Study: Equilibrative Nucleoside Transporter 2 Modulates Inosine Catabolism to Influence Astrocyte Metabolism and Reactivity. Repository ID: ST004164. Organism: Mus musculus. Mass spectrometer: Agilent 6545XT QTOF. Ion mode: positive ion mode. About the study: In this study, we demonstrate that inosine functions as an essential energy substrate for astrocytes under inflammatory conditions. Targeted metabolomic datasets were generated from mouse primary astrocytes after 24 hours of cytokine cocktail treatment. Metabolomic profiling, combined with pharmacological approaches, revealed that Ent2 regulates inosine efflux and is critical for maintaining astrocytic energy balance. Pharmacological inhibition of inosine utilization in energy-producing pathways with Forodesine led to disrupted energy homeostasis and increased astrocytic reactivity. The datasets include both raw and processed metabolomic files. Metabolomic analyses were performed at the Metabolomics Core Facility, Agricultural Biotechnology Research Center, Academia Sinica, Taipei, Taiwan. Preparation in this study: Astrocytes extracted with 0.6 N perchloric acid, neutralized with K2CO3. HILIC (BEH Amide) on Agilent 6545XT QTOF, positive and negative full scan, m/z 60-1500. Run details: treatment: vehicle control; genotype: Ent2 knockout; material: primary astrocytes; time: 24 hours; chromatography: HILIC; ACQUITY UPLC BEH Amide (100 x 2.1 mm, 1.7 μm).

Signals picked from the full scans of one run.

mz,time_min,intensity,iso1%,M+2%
109.076,4.48,3.7e2,-,-
262.128,4.49,1.3e3,-,-
534.950,4.49,4.2e2,-,-
358.051,4.49,4.2e2,-,-
215.138,4.50,4.7e2,-,-
463.317,4.51,3.4e2,-,-
207.997,4.51,1.1e3,-,-
113.023,4.51,5.4e2,-,-
57.034,4.51,4.7e2,-,-
186.014,4.51,3.0e2,-,-
430.962,4.52,1.3e3,-,-
241.129,4.52,1.1e3,-,-
296.116,4.52,9.7e2,-,-
446.935,4.52,9.5e2,-,-
468.918,4.52,7.8e2,-,-
229.979,4.52,7.7e2,-,-
414.987,4.52,6.4e2,-,-
263.926,4.52,5.3e2,-,-
452.944,4.52,5.1e2,-,-
637.952,4.52,4.5e2,-,-
218.124,4.52,4.2e2,-,-
437.302,4.52,3.8e2,-,-
484.892,4.52,3.4e2,-,-
675.907,4.53,3.4e2,-,-
247.952,4.53,3.3e2,-,-
109.076,4.53,3.2e2,-,-
116.106,4.54,3.9e2,-,-
95.086,4.54,3.1e2,-,-
129.102,4.56,1.0e3,-,-
169.133,4.56,2.5e2,-,-
178.873,4.57,1.1e3,-,-
144.927,4.57,6.3e2,-,-
354.779,4.57,6.1e2,-,-
298.813,4.57,5.5e2,-,-
162.899,4.57,4.0e2,-,-
108.080,4.57,3.8e2,-,-
338.805,4.57,3.4e2,-,-
201.102,4.57,3.0e2,-,-
130.142,4.59,1.3e3,-,-
249.910,4.61,5.3e2,-,-
386.956,4.61,4.1e2,-,-
91.054,4.61,3.1e2,-,-
347.084,4.62,1.1e3,-,-
215.964,4.62,8.7e2,-,-
74.024,4.62,7.2e2,-,-
402.930,4.62,5.8e2,-,-
440.886,4.62,4.8e2,-,-
193.981,4.62,4.2e2,-,-
233.937,4.62,2.9e2,-,-
209.956,4.63,8.8e2,-,-
88.039,4.63,6.9e2,-,-
418.905,4.63,4.5e2,-,-
424.913,4.63,4.4e2,-,-
348.070,4.65,4.2e2,-,-
248.896,4.65,3.3e2,-,-
130.159,4.65,2.9e2,-,-
204.226,4.66,4.9e2,-,-
140.126,4.66,4.7e2,-,-
100.075,4.66,3.6e2,-,-
95.060,4.67,5.9e2,-,-
99.044,4.67,3.4e2,-,-
116.071,4.68,1.6e3,-,-
181.109,4.68,1.1e3,-,-
210.196,4.68,3.6e2,-,-
245.113,4.69,8.5e2,-,-
162.076,4.69,6.6e2,-,-
198.086,4.69,6.0e2,-,-
121.064,4.69,3.3e2,-,-
125.071,4.69,3.0e2,-,-
210.086,4.70,8.5e2,-,-
55.054,4.70,5.6e2,-,-
149.024,4.70,2.7e2,-,-
96.080,4.71,9.5e2,-,-
70.065,4.71,8.0e2,-,-
75.092,4.71,3.6e2,-,-
436.724,4.72,4.1e2,-,-
103.955,4.72,3.6e2,-,-
79.054,4.72,3.3e2,-,-
113.060,4.72,3.0e2,-,-
178.873,4.73,9.9e2,-,-
99.099,4.73,6.4e2,-,-
110.096,4.74,1.5e3,-,-
404.776,4.74,3.3e2,-,-
354.778,4.75,6.2e2,-,-
121.101,4.75,3.5e2,-,-
156.101,4.76,1.4e3,-,-
113.115,4.76,7.9e2,-,-
156.149,4.76,3.1e2,-,-
102.055,4.76,4.4e2,-,-
108.080,4.76,3.8e2,-,-
82.065,4.77,1.1e3,-,-
249.108,4.77,8.9e2,-,-
120.065,4.78,8.6e2,-,-
314.786,4.78,3.6e2,-,-
213.207,4.78,3.5e2,-,-
130.050,4.80,4.5e2,-,-
437.301,4.80,3.4e2,-,-
123.055,4.80,3.3e2,-,-
330.072,4.81,1.0e3,-,-
447.985,4.81,8.6e2,-,-
179.049,4.81,6.9e2,-,-
485.939,4.81,5.8e2,-,-
501.913,4.81,4.7e2,-,-
91.054,4.81,3.0e2,-,-
115.076,4.81,2.8e2,-,-
463.958,4.82,1.1e3,-,-
523.895,4.82,4.0e2,-,-
78.984,4.82,3.0e2,-,-
162.021,4.83,3.0e2,-,-
100.113,4.84,6.6e2,-,-
463.315,4.84,2.9e2,-,-
121.101,4.86,3.0e2,-,-
149.024,4.86,4.4e2,-,-
125.071,4.87,3.2e2,-,-
153.138,4.88,6.0e2,-,-
79.054,4.88,3.9e2,-,-
298.813,4.89,8.5e2,-,-
109.076,4.89,3.7e2,-,-
109.064,4.90,3.4e2,-,-
152.070,4.90,2.5e2,-,-
129.101,4.91,3.5e2,-,-
404.776,4.91,3.5e2,-,-
122.096,4.91,2.4e2,-,-
98.975,4.92,1.5e3,-,-
162.899,4.92,5.1e2,-,-
184.180,4.92,2.6e2,-,-
471.102,4.93,8.5e2,-,-
322.830,4.93,4.2e2,-,-
560.077,4.93,3.7e2,-,-
314.786,4.93,3.2e2,-,-
125.107,4.94,1.2e3,-,-
101.060,4.94,4.4e2,-,-
144.927,4.95,8.0e2,-,-
338.805,4.95,6.5e2,-,-
420.750,4.96,5.9e2,-,-
75.091,4.96,4.0e2,-,-
282.838,4.96,6.0e2,-,-
82.998,4.98,4.3e2,-,-
246.181,4.98,4.2e2,-,-
91.054,5.00,3.2e2,-,-
468.093,5.01,8.8e2,-,-
386.025,5.01,8.5e2,-,-
370.051,5.01,6.1e2,-,-
408.007,5.01,5.6e2,-,-
423.981,5.01,4.3e2,-,-
480.208,5.01,3.6e2,-,-
426.046,5.01,9.8e2,-,-
73.085,5.01,9.1e2,-,-
119.035,5.01,5.3e2,-,-
90.110,5.01,4.3e2,-,-
186.197,5.01,3.4e2,-,-
200.094,5.01,3.2e2,-,-
515.153,5.02,5.9e2,-,-
77.038,5.02,4.1e2,-,-
445.962,5.02,3.6e2,-,-
167.107,5.04,4.9e2,-,-
213.207,5.06,3.4e2,-,-
705.978,5.07,5.8e2,-,-
138.066,5.07,5.5e2,-,-
130.159,5.07,4.5e2,-,-
125.071,5.07,3.5e2,-,-
668.024,5.08,1.1e3,-,-
138.055,5.08,5.8e2,-,-
463.316,5.08,4.1e2,-,-
630.068,5.09,1.4e3,-,-
683.998,5.09,1.1e3,-,-
375.098,5.10,1.0e3,-,-
322.259,5.10,9.3e2,-,-
186.075,5.10,6.7e2,-,-
446.134,5.10,4.9e2,-,-
78.984,5.10,4.5e2,-,-
144.065,5.10,4.4e2,-,-
345.130,5.10,3.3e2,-,-
258.110,5.11,1.4e3,-,-
212.841,5.11,7.7e2,-,-
116.106,5.11,6.9e2,-,-
225.131,5.11,5.2e2,-,-
122.081,5.11,5.0e2,-,-
466.130,5.11,4.0e2,-,-
124.086,5.11,4.0e2,-,-
139.075,5.11,3.0e2,-,-
123.055,5.11,7.9e2,-,-
333.195,5.11,6.3e2,-,-
437.302,5.11,4.7e2,-,-
111.080,5.11,4.3e2,-,-
702.069,5.12,8.4e2,-,-
686.095,5.12,5.6e2,-,-
196.868,5.12,5.3e2,-,-
261.174,5.13,7.4e2,-,-
202.179,5.13,4.7e2,-,-
113.060,5.13,4.2e2,-,-
320.218,5.13,3.9e2,-,-
165.054,5.13,3.0e2,-,-
142.142,5.14,6.6e2,-,-
86.060,5.15,6.3e2,-,-
186.196,5.15,4.7e2,-,-
399.346,5.15,3.1e2,-,-
298.813,5.16,5.3e2,-,-
94.930,5.16,4.6e2,-,-
75.091,5.16,3.8e2,-,-
103.086,5.16,3.1e2,-,-
103.955,5.17,5.5e2,-,-
210.196,5.17,3.6e2,-,-
338.806,5.17,3.6e2,-,-
322.830,5.17,2.9e2,-,-
282.839,5.18,5.0e2,-,-
162.899,5.18,4.8e2,-,-
144.927,5.19,8.6e2,-,-
147.169,5.19,8.1e2,-,-
125.071,5.19,3.5e2,-,-
159.168,5.20,1.1e3,-,-
137.097,5.21,3.5e2,-,-
97.028,5.22,1.4e3,-,-
325.043,5.22,5.0e2,-,-
700.147,5.24,1.2e3,-,-
184.073,5.24,7.3e2,-,-
490.223,5.24,6.6e2,-,-
180.087,5.24,5.7e2,-,-
304.161,5.24,3.5e2,-,-
153.091,5.24,2.8e2,-,-
634.113,5.25,1.6e3,-,-
445.059,5.25,1.6e3,-,-
234.024,5.25,1.1e3,-,-
194.032,5.25,1.1e3,-,-
672.068,5.25,7.4e2,-,-
98.000,5.25,7.4e2,-,-
87.055,5.25,6.1e2,-,-
91.055,5.25,4.8e2,-,-
227.125,5.25,3.9e2,-,-
327.974,5.25,3.6e2,-,-
564.081,5.26,1.0e3,-,-
465.228,5.26,3.8e2,-,-
253.970,5.26,3.6e2,-,-
152.022,5.26,1.6e3,-,-
375.097,5.26,9.9e2,-,-
196.877,5.26,5.8e2,-,-
548.107,5.26,5.5e2,-,-
269.944,5.26,5.3e2,-,-
429.239,5.26,4.4e2,-,-
169.085,5.26,4.3e2,-,-
402.097,5.26,2.6e2,-,-
212.851,5.27,5.4e2,-,-
174.896,5.27,4.4e2,-,-
446.134,5.27,4.2e2,-,-
210.196,5.28,4.1e2,-,-
111.080,5.28,4.0e2,-,-
94.930,5.28,3.8e2,-,-
130.142,5.29,1.1e3,-,-
156.149,5.29,6.3e2,-,-
176.875,5.30,1.5e3,-,-
144.927,5.30,6.1e2,-,-
103.955,5.30,3.5e2,-,-
225.207,5.31,2.9e2,-,-
405.008,5.32,1.2e3,-,-
346.040,5.32,5.9e2,-,-
77.038,5.32,5.6e2,-,-
362.014,5.32,5.4e2,-,-
605.017,5.32,4.3e2,-,-
109.076,5.32,3.8e2,-,-
399.346,5.32,3.5e2,-,-
75.092,5.32,3.5e2,-,-
447.066,5.33,1.5e3,-,-
298.096,5.33,1.4e3,-,-
345.129,5.33,3.7e2,-,-
264.089,5.33,3.5e2,-,-
97.028,5.34,1.6e3,-,-
349.053,5.34,1.6e3,-,-
371.035,5.34,1.5e3,-,-
424.964,5.34,1.2e3,-,-
408.991,5.34,1.1e3,-,-
697.099,5.34,5.9e2,-,-
430.971,5.34,4.1e2,-,-
102.055,5.34,3.7e2,-,-
446.947,5.35,5.9e2,-,-
59.060,5.35,4.7e2,-,-
462.920,5.35,3.2e2,-,-
79.054,5.35,3.1e2,-,-
58.065,5.36,1.2e3,-,-
113.115,5.36,6.3e2,-,-
204.225,5.37,4.0e2,-,-
139.050,5.37,3.5e2,-,-
140.126,5.39,4.7e2,-,-
116.071,5.39,4.5e2,-,-
304.161,5.39,2.9e2,-,-
212.851,5.40,7.3e2,-,-
196.877,5.40,5.4e2,-,-
201.102,5.40,4.4e2,-,-
125.071,5.40,4.0e2,-,-
294.854,5.41,7.9e2,-,-
278.880,5.41,5.0e2,-,-
142.947,5.41,4.5e2,-,-
156.042,5.41,4.3e2,-,-
174.896,5.42,1.4e3,-,-
158.921,5.43,7.6e2,-,-
103.955,5.43,4.9e2,-,-
356.075,5.44,7.9e2,-,-
280.963,5.44,6.6e2,-,-
400.899,5.44,3.5e2,-,-
98.985,5.45,1.6e3,-,-
454.814,5.45,3.5e2,-,-
416.859,5.45,4.7e2,-,-
158.950,5.45,2.4e2,-,-
450.017,5.48,1.1e3,-,-
348.070,5.48,9.7e2,-,-
512.038,5.48,4.6e2,-,-
590.240,5.49,6.8e2,-,-
247.093,5.49,4.5e2,-,-
250.986,5.49,3.0e2,-,-
223.976,5.50,8.6e2,-,-
324.058,5.50,5.2e2,-,-
251.982,5.51,3.8e2,-,-
149.023,5.53,7.2e2,-,-
113.060,5.53,4.7e2,-,-
77.038,5.55,4.9e2,-,-
111.044,5.55,3.6e2,-,-
198.027,5.55,3.4e2,-,-
139.075,5.55,3.2e2,-,-
107.086,5.55,3.1e2,-,-
321.000,5.56,8.6e2,-,-
81.070,5.56,4.9e2,-,-
109.064,5.56,4.1e2,-,-
258.110,5.57,1.4e3,-,-
305.026,5.57,1.1e3,-,-
532.186,5.57,5.9e2,-,-
424.063,5.57,5.0e2,-,-
342.982,5.57,3.9e2,-,-
120.966,5.58,6.6e2,-,-
211.038,5.58,5.3e2,-,-
182.081,5.58,4.0e2,-,-
185.990,5.58,3.6e2,-,-
123.116,5.58,3.1e2,-,-
164.008,5.59,1.3e3,-,-
201.963,5.59,1.1e3,-,-
127.074,5.59,3.7e2,-,-
217.938,5.60,8.4e2,-,-
91.054,5.60,4.2e2,-,-
135.044,5.60,2.9e2,-,-
121.101,5.60,4.4e2,-,-
130.050,5.61,4.8e2,-,-
169.085,5.61,3.9e2,-,-
123.055,5.61,3.5e2,-,-
152.057,5.62,4.7e2,-,-
79.054,5.62,3.7e2,-,-
125.071,5.62,2.8e2,-,-
109.101,5.63,4.9e2,-,-
299.940,5.63,3.6e2,-,-
122.096,5.63,3.4e2,-,-
115.076,5.64,4.9e2,-,-
153.091,5.64,4.1e2,-,-
101.060,5.65,4.8e2,-,-
78.984,5.65,4.7e2,-,-
104.071,5.65,4.4e2,-,-
750.148,5.65,5.9e2,-,-
346.126,5.65,5.2e2,-,-
86.060,5.65,4.9e2,-,-
399.346,5.65,4.4e2,-,-
109.064,5.65,4.2e2,-,-
139.050,5.65,3.1e2,-,-
55.054,5.65,3.0e2,-,-
142.947,5.65,2.8e2,-,-
766.121,5.66,8.2e2,-,-
291.130,5.66,5.1e2,-,-
201.102,5.66,4.8e2,-,-
111.080,5.66,4.8e2,-,-
278.880,5.66,3.7e2,-,-
137.097,5.66,3.7e2,-,-
122.081,5.66,3.3e2,-,-
138.066,5.67,5.3e2,-,-
141.090,5.67,3.5e2,-,-
155.069,5.67,3.3e2,-,-
427.094,5.68,7.3e2,-,-
99.044,5.68,5.0e2,-,-
103.086,5.68,2.6e2,-,-
110.071,5.69,7.3e2,-,-
196.877,5.69,4.6e2,-,-
109.075,5.69,2.9e2,-,-
405.008,5.70,6.4e2,-,-
97.028,5.70,5.2e2,-,-
748.295,5.70,4.5e2,-,-
158.921,5.70,3.9e2,-,-
165.054,5.70,3.3e2,-,-
442.963,5.70,3.6e2,-,-
340.027,5.72,1.3e3,-,-
342.016,5.72,9.2e2,-,-
366.053,5.72,8.7e2,-,-
244.039,5.72,6.5e2,-,-
202.976,5.73,1.6e3,-,-
396.199,5.73,6.5e2,-,-
550.203,5.75,4.5e2,-,-
389.120,5.75,1.5e3,-,-
405.094,5.75,1.2e3,-,-
451.141,5.75,1.0e3,-,-
341.987,5.75,8.4e2,-,-
56.049,5.75,6.5e2,-,-
357.961,5.75,5.8e2,-,-
287.089,5.75,5.7e2,-,-
469.152,5.75,5.1e2,-,-
304.096,5.76,9.6e2,-,-
525.052,5.76,4.3e2,-,-
326.013,5.77,5.1e2,-,-
